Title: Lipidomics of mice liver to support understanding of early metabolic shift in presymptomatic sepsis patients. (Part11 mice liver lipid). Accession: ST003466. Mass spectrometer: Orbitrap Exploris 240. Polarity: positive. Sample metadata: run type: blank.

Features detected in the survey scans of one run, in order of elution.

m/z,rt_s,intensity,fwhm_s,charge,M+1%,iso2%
914.347,310,9.5e4,33,-,-,-
675.759,310,8.1e4,24,-,-,-
915.016,313,5.2e4,42,-,-,-
914.682,315,8.2e4,31,-,-,-
690.018,315,4.9e4,42,-,-,-
690.269,315,7.2e4,27,-,-,-
914.012,319,6.1e4,21,-,-,-
462.147,319,7.4e4,7,1,47,-
746.044,320,5.2e4,15,-,-,-
934.029,322,8.3e4,31,-,-,-
738.707,323,4.9e4,8,-,-,-
425.364,323,4.5e4,132,-,-,-
728.866,323,5.5e4,19,3,88,-
711.855,323,5.0e4,5,-,-,-
704.517,324,1.0e5,40,-,-,-
738.540,324,5.1e4,7,-,-,-
704.779,325,7.9e4,30,2,68,-
705.031,325,6.3e4,27,-,-,-
668.226,325,4.9e4,5,-,-,-
690.521,327,5.2e4,22,-,-,-
933.695,329,8.4e4,36,1,28,-
755.718,330,5.2e4,8,-,-,-
934.363,330,5.0e4,22,-,-,-
762.889,331,5.4e4,9,-,-,-
953.041,334,7.9e4,32,-,-,-
731.034,334,5.0e4,9,-,-,-
755.551,335,5.1e4,12,2,57,-
933.360,335,5.8e4,35,-,-,-
748.380,337,5.0e4,21,-,-,-
755.384,339,5.7e4,11,-,-,-
719.038,339,4.9e4,24,-,-,-
719.290,340,7.8e4,21,-,-,-
731.201,340,4.5e4,19,-,-,-
758.054,341,5.7e4,8,-,-,-
748.044,341,5.5e4,9,2,121,-
640.195,341,1.2e5,6,1,52,51
748.213,342,7.6e4,3,3,88,-
765.057,342,5.5e4,20,3,84,-
723.863,342,4.8e4,15,-,-,-
715.214,342,4.6e4,9,-,-,-
690.179,343,1.1e5,10,1,33,-
953.376,343,7.8e4,23,-,-,-
765.224,343,6.1e4,27,-,-,-
719.540,345,7.4e4,11,-,-,-
789.575,345,5.8e4,27,-,-,-
731.535,345,5.8e4,41,-,-,-
952.707,345,5.3e4,44,-,-,-
723.696,345,5.2e4,4,-,-,-
953.711,346,6.4e4,25,-,-,-
740.876,346,5.1e4,27,-,-,-
772.562,346,5.0e4,21,-,-,-
714.216,347,7.8e4,10,-,-,-
733.800,347,7.9e4,19,-,-,-
765.560,347,6.5e4,9,-,-,-
757.886,347,6.1e4,17,2,52,-
716.520,347,5.5e4,23,-,-,-
782.235,348,6.2e4,6,-,-,-
972.724,348,7.7e4,23,-,-,-
757.719,350,4.6e4,11,-,-,-
973.057,351,4.9e4,29,-,-,-
733.549,352,7.4e4,25,-,-,-
782.573,352,5.1e4,19,-,-,-
750.550,353,6.9e4,11,-,-,-
972.389,353,8.8e4,27,-,-,-
734.051,355,7.0e4,25,-,-,-
774.731,355,5.1e4,15,3,112,-
972.055,356,4.8e4,35,-,-,-
768.061,356,4.6e4,3,-,-,-
774.898,357,5.4e4,14,-,-,-
767.728,358,5.8e4,11,-,-,-
748.812,358,4.7e4,37,-,-,-
806.588,358,4.6e4,10,-,-,-
734.302,360,4.7e4,33,-,-,-
792.244,360,5.2e4,5,-,-,-
991.736,363,6.7e4,35,-,-,-
847.606,363,5.8e4,8,-,-,-
760.553,363,5.6e4,17,-,-,-
662.832,365,5.5e4,7,-,-,-
760.055,365,5.5e4,17,-,-,-
748.562,366,7.8e4,27,-,-,-
801.584,367,6.5e4,10,-,-,-
760.223,367,9.7e4,23,-,-,-
767.393,367,5.0e4,16,-,-,-
728.702,367,4.8e4,19,-,-,-
908.313,367,4.5e4,5,-,-,-
878.283,368,1.5e5,6,1,71,49
777.234,368,8.0e4,25,-,-,-
767.561,368,6.3e4,27,2,67,-
784.572,368,6.2e4,7,3,76,-
743.043,368,6.0e4,15,2,90,-
735.537,368,4.7e4,14,-,-,-
735.707,368,4.6e4,19,-,-,-
1011.752,368,6.3e4,5,-,-,-
991.402,368,6.3e4,13,1,87,-
748.311,369,8.8e4,14,-,-,-
906.313,369,6.5e4,6,-,-,-
643.151,369,5.6e4,7,-,-,-
777.402,369,5.5e4,15,-,-,-
736.206,370,4.8e4,13,-,-,-
752.884,370,4.7e4,9,-,-,-
992.070,371,7.0e4,25,-,-,-
743.211,371,4.8e4,37,-,-,-
762.821,372,8.6e4,25,2,67,-
784.405,372,5.7e4,5,-,-,-
760.391,372,5.4e4,23,-,-,-
801.750,372,5.4e4,7,-,-,-
753.056,372,7.5e4,23,-,-,-
748.060,373,5.6e4,7,-,-,-
777.075,374,5.0e4,44,-,-,-
735.873,375,4.9e4,13,-,-,-
755.557,376,9.8e4,7,1,41,-
721.205,376,4.7e4,22,-,-,-
714.214,380,8.4e4,5,-,-,-
1011.418,380,7.9e4,19,-,-,-
715.214,380,6.7e4,6,1,56,-
794.580,380,5.7e4,11,-,-,-
745.548,382,9.7e4,5,-,-,-
1011.083,382,6.7e4,23,1,51,-
770.230,382,4.9e4,24,-,-,-
769.728,382,4.8e4,11,3,128,-
729.035,382,4.6e4,7,-,-,-
787.242,382,5.8e4,23,-,-,-
794.246,382,4.7e4,14,-,-,-
762.562,383,8.4e4,18,-,-,-
769.896,384,5.3e4,19,-,-,-
787.074,385,5.8e4,22,-,-,-
794.412,386,5.0e4,27,-,-,-
779.403,386,5.2e4,28,-,-,-
762.392,386,4.6e4,14,3,90,-
745.713,388,5.3e4,12,-,-,-
786.907,388,5.5e4,28,-,-,-
779.570,390,7.4e4,11,2,51,-
763.071,390,7.0e4,23,-,-,-
804.086,390,5.1e4,19,-,-,-
978.762,391,5.3e4,40,-,-,-
570.547,392,1.8e5,7,1,39,-
796.581,392,6.2e4,13,-,-,-
780.509,392,5.0e4,7,-,-,-
779.737,392,6.9e4,5,-,-,-
764.542,393,9.9e4,7,1,50,-
742.562,393,9.4e4,8,1,46,-
779.905,393,5.1e4,16,-,-,-
777.332,394,7.0e4,19,-,-,-
762.892,394,5.1e4,4,-,-,-
796.748,395,5.3e4,19,-,-,-
738.209,395,5.2e4,9,2,52,-
777.580,396,7.9e4,33,-,-,-
1030.765,396,6.3e4,25,-,-,-
789.243,396,5.8e4,25,-,-,-
755.388,398,5.1e4,11,-,-,-
803.919,398,4.9e4,14,-,-,-
738.376,400,5.3e4,21,-,-,-
755.220,400,5.9e4,17,-,-,-
1030.431,400,5.2e4,23,1,47,-
772.399,400,5.1e4,16,3,70,-
796.915,402,5.1e4,12,-,-,-
806.255,403,5.1e4,15,-,-,-
789.076,404,5.7e4,5,2,131,-
813.761,404,4.7e4,13,-,-,-
747.716,405,5.3e4,7,-,-,-
765.228,405,4.9e4,20,-,-,-
781.905,406,4.8e4,3,-,-,-
789.411,406,6.6e4,5,-,-,-
693.509,408,4.7e4,4,-,-,-
765.060,408,5.7e4,17,-,-,-
708.234,408,4.7e4,5,-,-,-
791.589,409,6.5e4,36,-,-,-
747.883,409,6.3e4,13,-,-,-
687.507,412,4.9e4,29,-,-,-
799.084,413,4.5e4,27,-,-,-
1049.778,414,5.9e4,31,3,105,-
792.093,414,6.1e4,20,-,-,-
757.722,414,5.8e4,14,-,-,-
823.602,414,5.1e4,13,-,-,-
791.842,415,8.4e4,20,-,-,-
733.546,416,5.5e4,24,-,-,-
760.629,417,9.1e4,8,1,50,-
782.238,417,5.6e4,5,-,-,-
737.641,418,9.9e4,7,-,-,-
782.077,418,7.0e4,21,2,53,-
806.602,418,6.7e4,27,-,-,-
710.395,418,4.7e4,50,-,-,-
774.564,419,6.0e4,23,2,47,-
798.920,419,5.4e4,22,-,-,-
781.905,420,8.0e4,6,2,52,-
740.551,420,5.5e4,21,-,-,-
806.352,422,6.7e4,26,-,-,-
760.224,422,4.8e4,15,-,-,-
662.233,423,1.0e5,7,1,28,-
806.095,423,6.0e4,38,-,-,-
716.521,424,7.1e4,17,-,-,-
767.397,424,5.7e4,24,-,-,-
774.734,425,6.3e4,29,-,-,-
806.854,425,5.4e4,21,-,-,-
757.556,425,5.3e4,35,2,56,-
774.901,427,6.4e4,18,-,-,-
1069.460,427,4.7e4,26,-,-,-
744.261,428,1.3e5,8,-,-,-
520.486,428,6.1e4,80,-,-,-
745.262,429,1.1e5,7,1,69,29
791.746,430,5.7e4,7,-,-,-
760.199,431,5.4e4,6,-,-,-
761.202,431,4.9e4,5,-,-,-
1069.126,434,4.8e4,29,-,-,-
767.229,434,4.6e4,8,3,114,-
808.592,435,6.8e4,10,3,73,-
710.522,435,5.3e4,15,-,-,-
825.602,435,5.2e4,11,-,-,-
821.114,438,6.5e4,15,-,-,-
1088.472,438,6.0e4,17,-,-,-
821.364,438,4.6e4,13,-,-,-
801.252,438,4.6e4,16,-,-,-
759.897,442,6.2e4,12,-,-,-
662.498,445,5.3e4,34,-,-,-
817.609,445,4.6e4,24,-,-,-
777.236,446,4.8e4,21,-,-,-
820.863,448,5.8e4,32,-,-,-
718.529,448,5.7e4,29,1,52,-
760.058,450,5.0e4,15,-,-,-
835.372,450,5.6e4,10,-,-,-
767.063,452,6.5e4,4,-,-,-
739.540,454,4.6e4,9,-,-,-
763.199,454,8.5e4,16,-,-,-
1107.820,455,4.9e4,32,-,-,-
1108.153,459,4.6e4,22,-,-,-
769.731,460,4.7e4,23,-,-,-
769.566,463,4.7e4,10,-,-,-
786.743,463,5.6e4,7,-,-,-
735.538,463,5.2e4,3,-,-,-
301.148,463,4.7e4,41,-,-,-
898.168,467,4.7e4,35,-,-,-
786.576,467,4.6e4,35,-,-,-
640.588,469,5.4e4,12,1,45,-
835.622,469,7.6e4,7,-,-,-
662.832,471,5.6e4,12,-,-,-
803.754,472,5.1e4,17,-,-,-
980.332,481,5.0e4,8,1,87,88
735.398,481,5.0e4,3,-,-,-
849.884,482,6.7e4,17,-,-,-
741.543,482,5.5e4,6,-,-,-
579.362,482,4.6e4,66,-,-,-
952.301,483,8.3e4,9,1,88,66
720.536,483,8.3e4,13,-,-,-
759.567,483,6.7e4,13,-,-,-
779.575,483,5.7e4,3,-,-,-
687.506,483,5.3e4,5,-,-,-
796.418,483,5.2e4,19,-,-,-
500.321,483,4.6e4,104,-,-,-
691.507,483,5.3e4,22,-,-,-
955.299,483,4.8e4,11,-,-,-
410.348,483,4.7e4,5,-,-,-
402.358,483,4.6e4,47,-,-,-
375.322,483,4.6e4,20,-,-,-
850.134,484,9.3e4,11,-,-,-
745.548,484,6.9e4,18,-,-,-
813.595,484,6.3e4,13,-,-,-
757.552,484,5.5e4,5,-,-,-
728.963,484,5.4e4,7,-,-,-
813.764,484,5.2e4,7,-,-,-
288.290,484,4.9e4,34,-,-,-
245.100,485,1.0e5,343,-,-,-
868.645,485,6.4e4,18,-,-,-
864.642,485,5.9e4,32,-,-,-
830.609,485,5.9e4,7,-,-,-
786.577,485,5.7e4,6,-,-,-
762.561,485,4.9e4,42,-,-,-
797.929,485,4.8e4,13,-,-,-
792.572,485,5.7e4,12,-,-,-
740.552,485,5.4e4,12,-,-,-
396.284,485,5.2e4,8,-,-,-
636.478,486,7.6e4,10,-,-,-
864.394,486,7.3e4,12,-,-,-
300.916,486,6.9e4,15,-,-,-
876.531,486,6.5e4,13,-,-,-
362.886,486,5.5e4,25,-,-,-
753.061,486,5.2e4,59,-,-,-
820.767,486,4.6e4,14,-,-,-
372.244,486,4.5e4,10,-,-,-
272.876,487,1.0e5,305,-,-,-
477.301,487,6.5e4,13,-,-,-
820.600,487,6.5e4,12,-,-,-
796.251,487,6.1e4,10,-,-,-
735.252,487,6.1e4,8,-,-,-
772.404,487,6.0e4,5,-,-,-
856.639,487,5.9e4,7,-,-,-
549.416,487,5.9e4,16,-,-,-
759.901,487,5.8e4,13,-,-,-
779.244,487,5.8e4,33,2,77,-
981.594,487,5.4e4,8,-,-,-
673.493,487,4.7e4,6,-,-,-
905.553,487,9.6e4,8,1,41,-
813.428,487,6.2e4,11,-,-,-
609.881,487,5.2e4,41,-,-,-
695.522,487,5.1e4,13,-,-,-
787.241,487,5.1e4,7,-,-,-
681.845,487,4.7e4,110,3,130,-
203.086,488,9.4e4,19,-,-,-
731.534,488,6.8e4,17,-,-,-
843.583,488,6.2e4,8,-,-,-
730.534,488,6.0e4,33,-,-,-
788.914,488,5.6e4,14,-,-,-
734.527,488,5.4e4,19,-,-,-
719.535,488,5.0e4,9,-,-,-
751.601,488,5.0e4,5,-,-,-
791.570,489,6.7e4,7,-,-,-
778.915,489,6.0e4,30,-,-,-
587.868,489,5.7e4,13,-,-,-
735.537,489,5.2e4,18,-,-,-
806.424,489,4.9e4,5,-,-,-
714.525,489,4.8e4,11,-,-,-
617.886,489,4.5e4,5,-,-,-
837.566,489,1.5e5,9,1,56,-
748.543,489,7.9e4,13,-,-,-
782.081,489,7.8e4,5,-,-,-
203.081,489,7.5e4,20,-,-,-
662.832,489,5.2e4,6,-,-,-
798.262,489,4.9e4,20,-,-,-
898.167,489,4.8e4,9,-,-,-
811.103,490,7.1e4,4,-,-,-
695.122,490,5.8e4,5,-,-,-
604.455,490,5.8e4,11,-,-,-
744.261,490,4.8e4,5,-,-,-
687.507,491,5.6e4,22,-,-,-
228.232,491,4.8e4,151,-,-,-
830.441,491,5.0e4,7,-,-,-
847.617,493,5.5e4,17,-,-,-
499.816,493,5.1e4,39,-,-,-
721.208,495,5.0e4,7,-,-,-
764.560,496,4.9e4,15,-,-,-
840.123,497,5.6e4,20,-,-,-
695.523,497,5.4e4,19,-,-,-
806.092,498,5.4e4,5,-,-,-
798.592,500,5.9e4,25,-,-,-
740.220,504,6.1e4,13,-,-,-
716.520,506,5.3e4,84,-,-,-
760.224,507,5.0e4,11,-,-,-
879.156,508,6.0e4,12,-,-,-
757.556,511,5.3e4,14,-,-,-
791.587,518,4.8e4,25,-,-,-
745.548,519,6.1e4,15,-,-,-
878.905,519,5.4e4,26,-,-,-
875.651,523,4.7e4,26,-,-,-
711.566,524,1.3e5,10,1,39,-
762.561,535,4.5e4,12,-,-,-
266.927,544,7.3e4,620,-,-,-
744.260,545,9.0e4,11,-,-,-
698.264,545,5.9e4,8,-,-,-
469.800,547,1.6e5,4,-,-,-
532.857,547,1.1e5,3,-,-,-
424.839,547,7.7e4,3,-,-,-
745.262,548,5.6e4,10,-,-,-
532.473,551,1.6e5,9,1,36,-
789.577,551,4.8e4,41,-,-,-
511.355,551,4.7e4,9,-,-,-
907.926,553,4.6e4,33,-,-,-
718.534,553,5.1e4,6,-,-,-
818.594,557,5.4e4,31,-,-,-
908.177,557,6.1e4,19,-,-,-
739.887,560,4.7e4,41,-,-,-
834.219,561,5.1e4,16,-,-,-
835.221,563,4.8e4,14,1,83,-
662.833,568,4.8e4,12,-,-,-
818.279,570,8.7e4,10,1,67,60
674.290,570,4.7e4,9,-,-,-
690.264,571,1.6e5,9,1,36,-
776.572,571,4.8e4,31,-,-,-
788.233,573,9.5e4,11,-,-,-
789.234,574,8.3e4,9,1,64,31
922.687,577,7.2e4,7,-,-,-
749.548,581,4.8e4,15,-,-,-
937.448,595,5.5e4,17,-,-,-
869.146,596,4.7e4,78,-,-,-
936.947,600,5.1e4,15,-,-,-
835.220,600,8.7e4,22,-,-,-
791.586,600,5.3e4,9,-,-,-
447.283,600,4.9e4,26,-,-,-
836.218,602,9.0e4,22,1,52,-
817.944,602,5.1e4,31,-,-,-
749.693,602,4.9e4,7,-,-,-
834.219,603,1.4e5,21,-,-,-
779.246,604,4.7e4,16,-,-,-
793.294,606,5.5e4,5,-,-,-
241.204,606,4.8e4,32,-,-,-
617.385,608,5.1e4,24,-,-,-
951.958,609,5.8e4,5,-,-,-
798.262,609,5.6e4,20,-,-,-
777.579,610,5.4e4,3,-,-,-
687.505,610,5.0e4,7,-,-,-
653.407,611,5.6e4,34,-,-,-
728.536,611,4.8e4,4,-,-,-
753.563,611,4.7e4,16,-,-,-
778.581,612,5.6e4,13,-,-,-
733.546,612,5.4e4,18,-,-,-
749.548,614,5.2e4,47,-,-,-
779.248,614,4.7e4,34,-,-,-
731.535,614,4.9e4,38,-,-,-
875.651,616,5.6e4,8,-,-,-
897.666,616,4.8e4,19,2,76,-
682.180,616,5.3e4,18,-,-,-
716.520,617,4.5e4,9,-,-,-
